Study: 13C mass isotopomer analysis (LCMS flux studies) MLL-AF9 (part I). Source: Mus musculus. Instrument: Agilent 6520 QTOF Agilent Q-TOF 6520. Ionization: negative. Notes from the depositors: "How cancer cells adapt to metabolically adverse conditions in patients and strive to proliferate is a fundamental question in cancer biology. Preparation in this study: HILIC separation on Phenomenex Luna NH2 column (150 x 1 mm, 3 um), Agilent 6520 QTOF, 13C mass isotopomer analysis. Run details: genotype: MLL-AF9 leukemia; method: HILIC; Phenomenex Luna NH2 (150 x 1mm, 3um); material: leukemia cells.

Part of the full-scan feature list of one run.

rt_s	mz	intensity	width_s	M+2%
850	636.244	2.6e3	10	-
850	776.382	1.9e3	6	-
850	501.263	1.4e3	34	-
851	299.188	2.6e3	7	-
851	329.194	2.1e3	7	-
851	465.152	1.7e3	12	-
851	470.255	1.6e3	4	-
851	515.276	1.4e3	20	-
851	930.411	1.4e3	7	-
851	486.255	1.2e3	11	-
852	640.278	2.0e3	106	-
852	505.263	1.4e3	10	-
853	491.726	4.8e3	8	-
853	315.180	3.6e3	7	-
853	859.369	2.8e3	6	-
853	919.417	1.8e3	6	-
853	689.317	1.7e3	7	-
853	320.091	1.5e3	8	-
854	913.388	2.5e3	6	-
854	603.287	2.1e3	14	-
854	358.194	1.8e3	10	-
854	621.286	1.4e3	7	-
855	511.124	2.8e3	13	-
855	388.013	1.8e3	22	-
855	714.332	1.4e3	8	-
855	415.212	1.3e3	12	-
856	141.066	2.0e3	20	-
856	185.056	1.4e3	16	-
856	345.184	1.2e3	8	-
856	301.168	1.2e3	8	-
857	651.113	3.1e3	11	-
857	153.066	2.3e3	15	-
857	344.183	2.1e3	9	-
857	199.073	1.9e3	13	-
857	167.044	1.7e3	17	-
857	432.182	1.5e3	7	-
857	346.029	1.4e3	6	-
858	177.033	5.5e3	18	-
858	210.087	4.6e3	15	-
858	179.045	3.1e3	15	-
858	818.209	2.4e3	11	30
858	262.087	1.7e3	11	-
858	410.050	1.2e3	16	-
859	160.006	5.2e3	15	-
859	628.293	4.8e3	8	-
859	657.122	4.7e3	11	15
859	366.041	3.6e3	13	-
859	197.055	3.1e3	15	-
859	181.059	2.4e3	14	-
859	613.158	1.7e3	9	-
859	682.301	1.4e3	9	-
860	386.017	4.2e3	20	-
860	145.061	2.6e3	17	-
860	238.081	2.0e3	17	-
860	887.344	1.7e3	13	-
861	155.081	3.4e3	17	-
861	643.294	3.0e3	9	-
861	198.087	2.5e3	17	-
861	184.108	2.5e3	16	-
861	211.084	1.6e3	13	-
862	567.295	4.7e3	7	-
862	127.050	1.9e3	17	-
863	585.253	2.7e3	8	-
863	216.099	1.3e3	10	-
863	501.256	1.3e3	18	-
863	387.185	1.2e3	8	-
864	479.170	4.1e3	6	-
864	253.074	2.4e3	9	-
864	617.239	1.9e3	95	-
864	330.160	1.6e3	7	-
864	145.092	1.6e3	10	-
865	356.050	4.0e3	18	-
865	376.135	3.1e3	17	-
865	458.221	2.3e3	10	-
865	543.246	2.3e3	13	-
865	342.163	2.1e3	11	-
865	240.100	2.0e3	11	-
865	445.206	1.2e3	12	-
865	351.107	1.2e3	11	-
866	502.227	1.7e3	7	-
866	406.156	1.3e3	29	-
866	276.932	1.3e3	26	-
866	130.085	1.2e3	5	-
866	472.227	1.2e3	6	-
867	1085.552	3.7e3	9	-
867	227.103	2.6e3	7	-
867	302.136	2.4e3	8	-
867	332.142	2.4e3	6	-
867	359.157	2.3e3	8	-
867	346.159	1.8e3	9	-
867	469.077	1.6e3	12	-
867	1114.060	1.5e3	9	-
867	766.328	1.2e3	7	-
868	760.293	1.9e3	9	-
868	310.090	1.9e3	6	-
868	443.206	1.3e3	11	-
868	239.061	1.2e3	13	-
869	392.145	2.0e3	8	-
869	810.529	1.4e3	70	-
869	723.326	1.2e3	6	-
870	288.119	2.3e3	8	-
870	265.074	1.4e3	8	-
870	431.183	1.2e3	12	-
870	375.156	1.2e3	7	-
871	210.932	3.0e3	12	-
872	249.035	3.8e3	8	-
872	255.121	3.3e3	4	-
872	305.083	2.1e3	8	-
873	289.095	2.0e3	10	-
873	285.099	1.9e3	35	-
873	345.105	1.7e3	7	-
873	332.916	1.6e3	41	-
873	301.149	1.4e3	12	-
873	331.112	1.3e3	9	-
873	401.175	1.2e3	5	-
874	207.068	2.9e3	149	-
874	224.022	2.5e3	7	-
874	372.142	1.8e3	9	-
874	129.095	1.4e3	7	-
874	360.134	1.2e3	11	-
875	171.041	4.7e3	4	-
875	279.097	4.3e3	9	-
875	257.925	2.5e3	17	-
875	273.099	2.0e3	4	-
875	173.957	1.5e3	89	-
875	327.029	1.4e3	15	-
875	503.268	1.3e3	11	-
876	519.109	3.8e3	17	-
876	286.911	2.8e3	19	-
876	185.058	2.1e3	6	-
876	337.163	1.8e3	5	-
876	805.981	1.7e3	14	-
876	195.032	1.5e3	27	-
876	288.908	1.5e3	19	-
876	263.005	1.5e3	25	-
876	347.114	1.3e3	7	-
876	679.146	1.3e3	5	-
876	482.159	1.2e3	5	-
876	133.048	1.2e3	11	-
876	314.905	1.2e3	33	-
877	247.091	5.6e3	7	-
877	315.042	3.9e3	9	-
877	145.095	3.3e3	32	-
877	330.919	2.9e3	36	-
877	312.907	2.8e3	21	-
877	399.047	2.8e3	9	-
877	215.127	2.5e3	8	-
877	727.270	2.4e3	8	-
877	259.920	1.9e3	92	-
877	465.152	1.8e3	13	-
877	271.154	1.6e3	22	-
877	407.150	1.6e3	10	-
877	444.131	1.4e3	8	-
877	260.916	1.4e3	21	-
877	159.074	1.4e3	7	-
877	288.912	1.3e3	13	-
877	388.133	1.2e3	14	-
878	275.089	5.0e3	5	-
878	173.099	3.2e3	5	-
878	210.930	2.9e3	19	-
878	788.330	1.7e3	8	-
879	359.121	2.2e3	7	-
879	199.074	1.8e3	14	-
879	304.070	1.5e3	6	-
879	450.171	1.3e3	6	-
880	144.066	5.1e3	7	-
880	260.088	4.0e3	11	-
880	291.085	2.8e3	6	-
880	246.072	1.8e3	4	-
880	302.098	1.6e3	7	-
880	126.055	1.3e3	5	-
881	170.044	2.2e3	9	-
881	947.364	1.8e3	9	-
882	211.133	2.7e3	9	-
882	200.056	1.4e3	5	-
882	351.011	1.2e3	10	-
883	422.154	5.5e3	7	-
883	88.040	4.2e3	6	-
883	114.020	3.9e3	7	-
883	156.030	3.8e3	7	-
883	205.068	2.1e3	12	-
883	152.986	1.9e3	8	-
883	132.032	1.6e3	9	-
883	235.182	1.5e3	9	-
883	470.253	1.5e3	47	-
883	159.068	1.4e3	7	-
883	125.097	1.2e3	8	-
884	191.056	1.9e3	5	-
884	423.151	1.8e3	7	-
884	635.238	1.6e3	8	-
884	285.096	1.5e3	13	-
886	303.053	3.2e3	7	-
886	85.029	2.5e3	4	-
886	168.982	1.9e3	8	-
886	101.024	1.6e3	7	-
887	194.996	3.5e3	5	-
887	68.051	1.4e3	6	-
887	220.031	1.2e3	7	-
889	323.007	3.5e3	7	-
889	288.043	2.6e3	4	-
889	197.153	1.8e3	5	-
890	73.029	4.0e3	9	-
890	235.990	3.9e3	12	-
892	119.033	3.2e3	47	-
892	138.993	1.6e3	10	-
893	159.009	3.7e3	11	-
894	290.983	2.8e3	7	-
894	87.009	1.2e3	11	-
894	311.092	1.2e3	23	-
895	192.974	2.2e3	11	-
896	190.971	3.5e3	10	-
896	760.512	2.7e3	104	-
896	154.992	2.3e3	10	-
897	322.043	4.8e3	9	-
897	462.079	1.4e3	11	-
898	671.098	2.1e3	9	54
898	635.124	1.4e3	7	-
898	323.053	1.2e3	9	-
899	285.023	1.6e3	5	-
900	761.516	1.4e3	102	-
901	235.992	5.2e3	4	-
901	237.988	2.7e3	16	-
901	173.102	2.0e3	38	-
902	290.083	1.4e3	8	-
902	353.071	1.2e3	11	-
903	223.026	3.7e3	8	-
903	313.043	3.0e3	8	-
903	281.025	1.9e3	6	-
903	142.049	1.5e3	9	-
904	232.923	5.5e3	11	-
904	315.047	3.3e3	5	-
904	186.976	2.8e3	9	-
904	295.090	2.2e3	6	-
904	519.108	1.7e3	13	-
904	271.096	1.3e3	18	-
904	220.028	1.3e3	13	-
905	208.934	4.2e3	8	-
905	348.087	3.6e3	11	-
905	316.053	2.2e3	6	-
905	314.045	2.1e3	9	-
906	314.962	5.4e3	15	19
906	253.036	5.4e3	6	-
906	348.084	3.4e3	9	-
906	688.016	1.7e3	9	-
906	163.023	1.4e3	6	-
906	261.126	1.2e3	24	-
907	613.103	3.5e3	6	-
907	644.029	3.3e3	8	-
907	291.083	2.6e3	5	-
907	917.820	1.8e3	7	-
907	313.966	1.5e3	17	-
907	317.098	1.3e3	9	-
907	391.570	1.3e3	3	-
907	314.902	1.3e3	18	-
907	687.024	1.2e3	6	-
908	614.113	4.5e3	6	-
908	494.045	3.8e3	8	-
908	632.068	2.8e3	9	29
908	806.127	1.3e3	8	-
908	304.057	1.2e3	11	-
908	163.027	1.2e3	10	-
909	384.982	5.0e3	11	-
909	684.051	4.2e3	8	-
909	710.046	2.9e3	9	25
909	305.042	2.4e3	13	-
909	282.036	2.1e3	7	-
909	362.003	2.0e3	7	-
909	762.029	1.6e3	6	-
909	197.807	1.5e3	10	-
909	788.027	1.3e3	7	-
909	260.923	1.2e3	13	-
910	213.015	3.5e3	6	-
910	195.009	2.2e3	5	-
911	213.012	2.6e3	12	-
911	726.021	1.9e3	5	-
911	476.062	1.6e3	11	-
911	402.993	1.3e3	12	-
912	323.027	5.0e3	5	-
912	522.040	3.0e3	10	-
912	588.040	2.8e3	12	-
912	591.042	2.5e3	7	35
912	643.024	1.4e3	8	-
912	603.001	1.4e3	9	-
912	253.911	1.3e3	8	-
912	706.979	1.3e3	6	-
913	618.084	3.0e3	10	23
913	171.132	2.4e3	10	-
913	453.015	1.7e3	9	-
913	917.926	1.5e3	9	-
913	285.096	1.4e3	16	-
913	645.016	1.3e3	7	-
914	404.042	5.0e3	12	-
914	684.997	4.1e3	5	-
914	328.968	2.1e3	8	-
914	524.049	1.5e3	10	-
914	669.019	1.4e3	7	-
914	215.030	1.4e3	11	-
915	156.927	5.0e3	7	-
915	216.909	4.4e3	8	-
915	212.961	3.4e3	9	-
915	268.972	3.3e3	8	-
915	119.034	2.7e3	33	-
915	687.007	2.5e3	6	-
915	336.896	1.6e3	16	-
915	253.915	1.5e3	6	-
916	254.910	2.1e3	8	-
916	398.014	1.9e3	7	-
916	217.001	1.2e3	8	-
917	386.998	4.5e3	7	-
917	523.047	2.8e3	8	-
917	378.974	1.6e3	6	-
917	480.067	1.5e3	8	-
917	232.021	1.2e3	12	-
918	358.995	3.1e3	7	-
918	419.019	2.9e3	5	-
918	243.025	1.9e3	7	-
918	348.905	1.5e3	11	-
918	380.978	1.2e3	5	-
919	321.049	4.1e3	8	-
919	138.979	2.7e3	25	-
919	426.078	2.5e3	11	-
919	78.959	2.2e3	11	-
919	349.056	2.0e3	7	-
919	427.078	1.8e3	6	-
919	367.005	1.8e3	7	-
919	399.027	1.5e3	7	-
919	401.024	1.5e3	10	-
919	405.041	1.4e3	11	-
919	447.059	1.2e3	6	-
919	489.040	1.2e3	7	-
920	366.926	4.5e3	6	-
920	319.041	4.4e3	8	-
920	286.967	2.9e3	9	-
920	481.051	2.3e3	4	-
920	346.990	1.7e3	6	-
921	336.997	2.3e3	13	-
921	197.957	2.2e3	7	-
921	675.316	1.9e3	6	-
921	264.020	1.9e3	7	-
921	314.961	1.6e3	8	-
921	292.042	1.5e3	9	-
921	146.044	1.4e3	19	-
921	199.952	1.3e3	9	-
922	316.978	3.9e3	8	-
922	134.866	1.8e3	6	-
922	276.931	1.4e3	13	-
923	316.980	3.9e3	10	-
923	318.985	3.2e3	10	-
923	198.997	3.1e3	10	-
923	141.017	1.9e3	13	-
923	354.050	1.8e3	11	-
923	285.099	1.5e3	52	-
923	470.140	1.4e3	8	-
923	521.080	1.4e3	4	-
923	465.155	1.2e3	11	-
924	503.271	1.4e3	47	-
924	635.247	1.4e3	34	-
924	320.988	1.3e3	11	-
925	1079.529	5.3e3	8	-
925	275.088	4.4e3	7	-
925	719.352	2.5e3	8	-
925	195.029	1.3e3	7	-
925	345.088	1.3e3	7	-
926	380.001	4.8e3	7	-
926	200.985	2.8e3	7	-
926	400.023	2.5e3	7	-
926	338.064	2.0e3	7	-
926	584.072	1.5e3	6	-
926	431.054	1.4e3	6	-
926	294.048	1.4e3	8	-
926	241.057	1.2e3	8	-
927	381.997	3.0e3	8	-
927	135.042	1.7e3	8	-
927	583.060	1.7e3	6	-
927	585.069	1.2e3	6	-
928	646.081	4.4e3	6	-
928	609.767	1.7e3	8	-
928	179.036	1.6e3	9	-
928	332.921	1.4e3	12	-
928	668.061	1.3e3	5	-
929	168.990	2.5e3	19	-
929	330.063	1.9e3	8	-
929	606.078	1.5e3	9	-
930	280.022	4.6e3	6	-
930	630.110	3.3e3	7	-
930	669.097	3.1e3	4	-
930	345.008	2.2e3	9	-
930	650.075	1.8e3	6	-
931	493.024	4.0e3	6	-
931	495.030	1.3e3	7	-
931	386.027	1.2e3	7	-
932	692.074	5.1e3	7	-
932	324.944	3.2e3	18	-
932	150.978	2.2e3	7	-
932	674.103	2.2e3	6	-
932	192.989	2.1e3	6	-
932	246.967	1.8e3	11	-
932	730.057	1.6e3	6	-
932	133.047	1.3e3	27	-
932	481.991	1.3e3	11	-
